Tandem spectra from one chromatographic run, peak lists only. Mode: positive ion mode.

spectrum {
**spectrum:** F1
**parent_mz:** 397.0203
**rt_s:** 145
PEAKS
83.997 <7>
86.048 <15>
116.009 <4>
120.019 <2>
127.018 <3>
129.983 <2>
140.995 <6>
143.044 <3>
144.028 <2>
155.003 <5>
157.055 <3>
168.977 <4>
171.030 <4>
182.987 <4>
183.059 <31>
185.035 <9>
215.036 <10>
229.044 <100>
230.049 <10>
238.003 <8>
244.012 <3>
265.985 <82>
266.988 <7>
284.059 <3>
286.036 <6>
351.036 <84>
352.036 <13>
379.018 <6>
397.016 <7>
}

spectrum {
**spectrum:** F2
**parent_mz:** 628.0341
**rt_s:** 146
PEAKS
86.048 <2>
120.017 <2>
127.021 <10>
132.033 <4>
136.006 <3>
141.031 <6>
155.003 <20>
158.995 <5>
169.014 <3>
186.032 <10>
186.981 <4>
197.031 <5>
214.014 <4>
243.018 <8>
244.012 <3>
244.994 <9>
256.007 <4>
283.988 <15>
284.994 <2>
301.991 <2>
397.021 <3>
415.023 <100>
416.025 <21>
417.027 <3>
497.001 <3>
628.034 <7>
}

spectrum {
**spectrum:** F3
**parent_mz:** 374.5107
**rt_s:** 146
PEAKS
83.996 <15>
84.033 <12>
86.047 <21>
94.012 <3>
101.052 <3>
101.999 <11>
103.996 <13>
115.026 <2>
120.017 <12>
121.997 <6>
129.035 <13>
129.982 <2>
130.019 <11>
132.034 <5>
140.001 <5>
147.037 <18>
166.998 <69>
167.999 <8>
185.001 <37>
186.002 <4>
187.981 <3>
197.031 <3>
214.979 <9>
215.035 <7>
217.028 <22>
218.027 <3>
226.046 <9>
232.982 <40>
233.983 <4>
242.031 <7>
242.963 <6>
243.015 <10>
244.048 <100>
245.030 <12>
260.964 <3>
339.971 <4>
}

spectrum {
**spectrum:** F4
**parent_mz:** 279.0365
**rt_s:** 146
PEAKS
83.997 <11>
86.047 <100>
87.050 <6>
102.997 <4>
120.017 <90>
121.021 <14>
129.981 <6>
166.002 <18>
167.007 <9>
183.021 <2>
201.023 <2>
230.996 <5>
232.004 <4>
233.050 <3>
279.035 <11>
}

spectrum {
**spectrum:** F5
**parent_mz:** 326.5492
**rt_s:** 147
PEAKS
83.996 <6>
86.047 <36>
101.016 <3>
115.026 <4>
129.982 <16>
147.001 <24>
169.049 <23>
170.052 <2>
183.059 <2>
185.073 <43>
186.076 <4>
191.052 <5>
197.031 <16>
198.032 <3>
211.041 <5>
213.056 <20>
214.058 <2>
226.992 <15>
244.011 <100>
245.013 <10>
310.063 <15>
311.066 <3>
}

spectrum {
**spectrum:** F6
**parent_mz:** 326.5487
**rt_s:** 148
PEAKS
83.996 <7>
86.047 <40>
101.015 <2>
115.026 <3>
129.982 <17>
147.001 <24>
169.049 <26>
170.051 <2>
183.058 <2>
185.072 <45>
186.077 <4>
191.052 <4>
197.031 <17>
198.029 <3>
211.039 <3>
213.056 <19>
226.992 <17>
227.995 <2>
244.010 <100>
245.012 <11>
246.014 <2>
310.064 <15>
311.065 <2>
}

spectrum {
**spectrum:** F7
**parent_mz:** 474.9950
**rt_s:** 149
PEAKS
170.990 <8>
218.972 <12>
229.043 <100>
230.045 <11>
246.954 <4>
}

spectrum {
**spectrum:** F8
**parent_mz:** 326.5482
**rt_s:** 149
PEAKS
83.996 <8>
86.047 <38>
101.016 <4>
115.026 <3>
128.040 <15>
129.983 <17>
147.001 <21>
147.984 <3>
169.049 <22>
170.049 <3>
185.073 <48>
186.076 <4>
191.052 <2>
195.017 <2>
197.031 <15>
211.041 <6>
213.019 <5>
213.054 <17>
217.014 <4>
226.991 <18>
227.996 <3>
229.042 <3>
244.010 <100>
245.013 <13>
282.080 <2>
310.064 <17>
311.066 <3>
}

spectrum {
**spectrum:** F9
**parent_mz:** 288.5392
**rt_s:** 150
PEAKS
83.012 <3>
86.047 <28>
95.007 <2>
110.012 <100>
111.014 <6>
116.009 <90>
117.010 <5>
137.994 <3>
161.028 <5>
178.045 <17>
183.057 <4>
206.027 <3>
211.040 <2>
223.046 <44>
224.047 <4>
251.028 <55>
252.029 <7>
}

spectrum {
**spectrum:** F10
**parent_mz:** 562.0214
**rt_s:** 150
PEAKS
103.996 <11>
130.018 <8>
140.993 <2>
157.017 <2>
175.019 <5>
184.999 <10>
203.002 <6>
229.042 <100>
230.045 <11>
315.980 <9>
360.022 <14>
361.023 <3>
562.021 <4>
}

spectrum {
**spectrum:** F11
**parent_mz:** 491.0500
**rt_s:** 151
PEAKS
118.986 <3>
136.004 <30>
137.008 <2>
229.042 <100>
230.045 <11>
235.028 <10>
263.011 <5>
344.016 <3>
}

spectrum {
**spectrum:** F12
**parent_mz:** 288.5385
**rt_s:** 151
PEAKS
86.047 <24>
92.991 <2>
95.006 <3>
110.011 <100>
111.013 <6>
116.008 <64>
117.010 <4>
137.994 <4>
161.027 <4>
178.044 <23>
179.045 <2>
183.056 <3>
223.045 <37>
224.045 <4>
251.028 <35>
252.030 <5>
}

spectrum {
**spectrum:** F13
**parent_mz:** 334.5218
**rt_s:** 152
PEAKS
86.046 <38>
87.989 <5>
120.017 <4>
125.005 <8>
132.032 <4>
138.018 <2>
141.028 <10>
156.021 <15>
157.025 <2>
166.002 <4>
166.996 <19>
183.021 <4>
183.057 <6>
184.014 <13>
194.977 <7>
201.023 <100>
202.026 <10>
211.997 <56>
212.998 <5>
229.003 <6>
229.042 <54>
230.045 <8>
239.019 <3>
263.013 <2>
264.003 <4>
308.997 <8>
326.013 <5>
}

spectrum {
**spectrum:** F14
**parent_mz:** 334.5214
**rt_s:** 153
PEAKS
86.046 <38>
87.049 <2>
87.989 <6>
96.028 <3>
120.015 <3>
121.995 <2>
125.004 <10>
132.032 <3>
139.014 <3>
141.028 <11>
142.013 <2>
156.021 <18>
166.001 <3>
166.995 <18>
183.019 <2>
183.057 <5>
184.015 <14>
194.978 <9>
201.023 <100>
202.026 <11>
211.997 <54>
212.997 <6>
229.003 <10>
229.042 <56>
230.044 <6>
239.018 <4>
264.003 <3>
291.985 <3>
308.995 <8>
326.010 <5>
}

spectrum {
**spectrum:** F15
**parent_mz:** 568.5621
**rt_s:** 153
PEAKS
84.032 <2>
86.047 <5>
115.024 <3>
129.034 <7>
132.991 <2>
197.030 <2>
198.024 <5>
212.980 <6>
226.006 <17>
227.008 <2>
229.999 <100>
231.001 <11>
243.015 <2>
329.022 <3>
339.038 <6>
468.018 <5>
}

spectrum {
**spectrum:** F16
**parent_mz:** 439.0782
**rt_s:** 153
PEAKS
86.046 <17>
98.005 <9>
116.008 <2>
120.015 <2>
125.988 <10>
183.057 <35>
184.057 <3>
211.039 <60>
212.039 <7>
213.017 <3>
215.031 <4>
229.041 <60>
230.042 <5>
308.048 <2>
326.048 <100>
327.051 <15>
328.055 <2>
439.078 <36>
}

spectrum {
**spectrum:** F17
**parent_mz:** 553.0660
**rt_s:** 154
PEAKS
86.046 <3>
155.038 <3>
200.039 <10>
228.021 <7>
229.041 <20>
230.043 <2>
325.027 <5>
326.048 <100>
327.050 <18>
328.053 <2>
}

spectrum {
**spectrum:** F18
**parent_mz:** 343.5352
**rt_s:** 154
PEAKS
83.996 <3>
86.047 <19>
112.026 <12>
115.024 <2>
116.008 <7>
118.023 <4>
120.015 <9>
127.019 <17>
132.032 <26>
133.034 <4>
140.008 <5>
142.022 <25>
154.017 <4>
155.002 <9>
155.995 <4>
156.015 <11>
157.026 <6>
169.022 <23>
172.023 <3>
183.021 <24>
183.056 <6>
185.072 <3>
186.039 <15>
197.003 <6>
197.028 <6>
211.000 <3>
213.054 <2>
214.023 <32>
215.026 <4>
217.026 <5>
229.040 <100>
230.044 <8>
231.058 <3>
252.974 <2>
310.044 <3>
311.032 <9>
}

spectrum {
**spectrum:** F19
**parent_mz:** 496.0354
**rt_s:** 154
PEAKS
86.046 <3>
140.993 <2>
168.975 <3>
182.984 <4>
183.057 <22>
184.060 <3>
211.039 <3>
215.032 <9>
238.000 <3>
265.982 <34>
266.985 <5>
328.064 <9>
351.032 <100>
352.033 <18>
379.013 <22>
380.015 <5>
450.052 <3>
478.035 <3>
496.034 <4>
}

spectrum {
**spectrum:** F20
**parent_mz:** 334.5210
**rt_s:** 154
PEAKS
86.046 <47>
87.048 <7>
87.987 <4>
96.027 <3>
110.011 <6>
113.993 <3>
116.007 <8>
120.015 <8>
125.005 <10>
132.010 <3>
132.032 <3>
141.027 <10>
142.015 <3>
143.042 <7>
156.021 <14>
166.000 <6>
166.997 <18>
183.021 <4>
183.056 <11>
184.014 <19>
193.032 <3>
194.975 <8>
201.021 <100>
202.022 <14>
211.997 <68>
212.979 <3>
213.001 <10>
228.994 <3>
229.042 <61>
230.045 <8>
239.026 <4>
285.012 <3>
291.025 <3>
298.033 <3>
308.995 <13>
326.016 <10>
}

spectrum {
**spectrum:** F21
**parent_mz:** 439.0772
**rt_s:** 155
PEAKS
86.046 <41>
87.048 <2>
98.004 <5>
116.008 <22>
125.987 <3>
183.056 <52>
184.059 <5>
211.038 <100>
212.041 <8>
229.040 <38>
230.044 <4>
296.087 <5>
324.069 <63>
325.072 <10>
326.048 <40>
327.048 <6>
439.077 <88>
}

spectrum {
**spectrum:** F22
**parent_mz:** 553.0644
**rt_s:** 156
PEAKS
86.046 <4>
141.028 <3>
155.037 <4>
183.019 <2>
200.038 <11>
228.020 <7>
229.040 <30>
230.042 <3>
325.027 <4>
326.047 <100>
327.050 <17>
553.065 <2>
}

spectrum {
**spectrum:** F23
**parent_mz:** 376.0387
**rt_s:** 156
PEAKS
86.046 <7>
116.009 <3>
120.015 <34>
121.018 <3>
132.032 <2>
183.056 <3>
217.024 <19>
229.040 <100>
230.044 <9>
245.007 <16>
376.039 <32>
}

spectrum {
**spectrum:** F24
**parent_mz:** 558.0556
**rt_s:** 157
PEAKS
171.061 <4>
199.044 <3>
263.008 <28>
264.012 <4>
327.049 <3>
360.015 <100>
361.017 <20>
362.019 <2>
}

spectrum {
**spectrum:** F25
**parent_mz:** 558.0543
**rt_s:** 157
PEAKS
171.061 <3>
199.043 <3>
263.007 <21>
264.010 <3>
296.049 <2>
327.050 <2>
360.014 <100>
361.016 <23>
362.019 <2>
}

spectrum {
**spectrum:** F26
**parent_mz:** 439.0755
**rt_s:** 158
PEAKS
86.046 <56>
87.050 <4>
98.005 <5>
116.007 <33>
117.009 <2>
120.014 <2>
125.986 <7>
136.006 <2>
167.065 <2>
169.046 <4>
183.056 <47>
184.058 <4>
185.069 <4>
197.031 <4>
211.037 <100>
212.040 <12>
213.050 <8>
229.040 <40>
230.040 <2>
296.085 <3>
324.068 <51>
325.071 <8>
326.045 <51>
327.047 <6>
328.059 <4>
342.070 <6>
439.075 <83>
}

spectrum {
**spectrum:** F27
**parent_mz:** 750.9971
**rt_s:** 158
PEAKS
86.046 <1>
120.015 <3>
136.003 <17>
137.004 <2>
165.999 <5>
169.046 <19>
170.047 <2>
181.004 <5>
197.028 <13>
198.031 <2>
208.987 <4>
226.989 <1>
229.002 <2>
229.039 <2>
233.010 <11>
234.015 <2>
244.004 <2>
260.993 <14>
261.996 <2>
263.007 <16>
264.009 <2>
326.009 <7>
327.011 <1>
342.012 <3>
343.025 <2>
360.014 <3>
373.986 <2>
391.988 <4>
461.015 <1>
488.994 <21>
489.997 <5>
491.001 <2>
539.054 <2>
585.997 <1>
588.011 <1>
750.997 <100>
}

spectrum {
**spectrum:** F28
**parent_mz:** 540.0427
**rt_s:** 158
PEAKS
83.996 <3>
86.046 <19>
87.006 <2>
98.004 <3>
120.016 <2>
125.986 <4>
138.017 <2>
141.027 <7>
155.037 <11>
167.032 <4>
183.018 <8>
183.055 <13>
193.034 <2>
195.012 <3>
200.038 <55>
201.034 <4>
211.037 <8>
215.030 <100>
216.032 <9>
217.030 <2>
228.019 <13>
229.009 <2>
229.997 <3>
268.030 <2>
294.036 <3>
308.046 <8>
312.037 <3>
316.033 <6>
317.032 <2>
325.030 <2>
391.040 <4>
409.042 <6>
410.050 <2>
418.035 <6>
426.060 <3>
537.038 <7>
}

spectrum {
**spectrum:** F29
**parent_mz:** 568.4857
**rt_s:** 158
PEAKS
86.046 <28>
101.997 <10>
127.018 <29>
141.028 <21>
155.000 <43>
155.037 <7>
169.010 <15>
169.047 <6>
173.037 <6>
183.019 <11>
186.028 <100>
186.976 <7>
187.018 <9>
187.026 <8>
201.021 <36>
214.011 <38>
215.031 <9>
229.040 <8>
229.998 <53>
231.000 <6>
243.012 <7>
256.001 <14>
266.017 <11>
283.983 <59>
284.985 <8>
298.953 <12>
312.000 <19>
330.002 <9>
369.030 <10>
397.012 <15>
409.008 <7>
413.016 <45>
414.020 <6>
427.932 <11>
496.030 <12>
526.955 <9>
}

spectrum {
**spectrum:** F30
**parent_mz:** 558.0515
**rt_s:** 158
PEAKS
171.060 <3>
199.042 <3>
263.006 <20>
264.009 <3>
296.047 <2>
326.044 <2>
327.046 <4>
360.012 <100>
361.015 <23>
362.016 <2>
}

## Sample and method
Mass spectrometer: maXis
Sample: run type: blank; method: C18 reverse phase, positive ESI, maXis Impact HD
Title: HMP cultures full set
Accession: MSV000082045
